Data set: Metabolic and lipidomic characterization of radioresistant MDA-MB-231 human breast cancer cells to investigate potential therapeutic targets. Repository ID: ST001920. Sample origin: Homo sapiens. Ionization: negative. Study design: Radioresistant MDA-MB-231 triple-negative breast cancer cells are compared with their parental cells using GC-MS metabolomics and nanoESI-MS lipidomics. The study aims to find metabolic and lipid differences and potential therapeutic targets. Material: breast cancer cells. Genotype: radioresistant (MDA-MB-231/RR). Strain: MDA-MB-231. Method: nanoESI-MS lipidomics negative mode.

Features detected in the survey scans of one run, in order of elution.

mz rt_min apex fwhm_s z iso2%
534.0 0.71 3.0e3 4 - -
1064.0 0.72 3.2e3 3 - -
1060.5 0.72 2.9e3 12 1 -
638.0 0.72 2.8e3 8 - -
865.3 0.72 2.8e3 2 - -
744.7 0.72 2.8e3 3 - -
561.2 0.72 6.8e3 12 - -
568.2 0.72 6.5e3 7 - -
607.1 0.72 6.1e3 6 - -
599.9 0.72 4.3e3 7 - -
1066.9 0.72 4.0e3 23 - -
833.9 0.72 3.8e3 20 - -
1062.4 0.72 3.4e3 10 1 -
718.6 0.72 6.5e3 4 - -
579.0 0.72 4.8e3 14 - -
819.6 0.72 4.0e3 2 - -
566.8 0.72 3.5e3 3 - -
812.4 0.72 2.9e3 4 - -
509.4 0.72 2.9e3 3 - -
635.0 0.72 2.8e3 13 - -
861.9 0.72 2.7e3 1 - -
774.5 0.72 3.9e3 5 - -
512.3 0.72 3.0e3 2 - -
887.6 0.72 5.7e3 6 1 -
835.6 0.72 4.7e3 6 - -
578.4 0.72 4.6e3 1 - -
626.2 0.72 4.1e3 9 - -
590.1 0.73 6.2e3 5 - -
511.0 0.73 4.7e3 14 - -
759.4 0.73 4.5e3 4 - -
630.7 0.73 3.7e3 6 - -
865.6 0.73 3.5e3 7 - -
1038.5 0.73 3.3e3 11 - -
601.0 0.73 3.1e3 9 - -
1062.5 0.73 3.1e3 12 - -
816.3 0.73 2.9e3 6 - -
1042.4 0.73 2.8e3 10 - -
1087.2 0.73 2.8e3 5 - -
863.6 0.73 5.2e3 3 - -
817.5 0.73 3.2e3 4 - -
644.0 0.73 2.8e3 6 - -
790.6 0.73 4.7e3 2 - -
632.0 0.73 4.2e3 4 - -
1067.6 0.73 3.3e3 4 - -
1067.7 0.73 3.1e3 17 - -
581.5 0.73 3.1e3 7 - -
576.7 0.73 2.8e3 3 - -
558.9 0.73 6.5e3 8 - -
583.6 0.73 5.5e3 5 - -
1088.6 0.73 3.3e3 5 - -
534.7 0.74 5.8e3 2 - -
632.8 0.74 3.8e3 7 - -
818.4 0.74 6.1e3 3 - -
595.9 0.74 5.2e3 1 - -
630.5 0.74 4.4e3 15 - -
757.9 0.74 4.4e3 9 - -
762.5 0.74 4.1e3 6 - -
775.6 0.74 4.0e3 10 - -
861.6 0.74 3.8e3 3 1 -
865.4 0.74 3.0e3 5 - -
810.0 0.74 4.1e3 19 - -
575.6 0.74 2.8e3 1 - -
792.4 0.74 2.8e3 6 - -
576.0 0.74 5.3e3 2 - -
613.0 0.74 5.3e3 13 - -
578.4 0.74 5.0e3 1 - -
808.3 0.74 4.9e3 1 - -
509.0 0.74 4.8e3 7 - -
809.5 0.74 4.2e3 11 - -
866.5 0.74 2.8e3 4 - -
576.0 0.74 4.4e3 8 - -
887.3 0.74 4.0e3 2 - -
575.7 0.74 3.9e3 3 - -
1066.2 0.74 3.9e3 2 - -
1061.6 0.74 2.7e3 5 - -
612.7 0.75 6.2e3 16 - -
607.7 0.75 5.7e3 3 - -
640.0 0.75 4.1e3 9 - -
618.1 0.75 4.0e3 2 - -
577.1 0.75 3.9e3 6 - -
832.3 0.75 3.5e3 6 - -
721.6 0.75 3.3e3 4 - -
773.6 0.75 3.2e3 5 - -
626.5 0.75 3.2e3 3 - -
716.6 0.75 3.1e3 4 - -
589.8 0.75 4.3e3 4 - -
599.9 0.75 3.8e3 1 - -
631.1 0.75 3.6e3 5 - -
539.6 0.75 2.9e3 1 - -
581.7 0.75 2.8e3 1 - -
589.0 0.75 4.0e3 9 - -
606.0 0.75 3.9e3 5 - -
1041.6 0.75 3.5e3 7 - -
1040.0 0.75 3.1e3 3 - -
1065.8 0.75 3.1e3 8 - -
716.6 0.75 3.0e3 2 - -
791.4 0.75 3.0e3 5 - -
509.9 0.75 2.8e3 3 - -
840.4 0.75 2.7e3 4 - -
588.2 0.75 4.8e3 4 - -
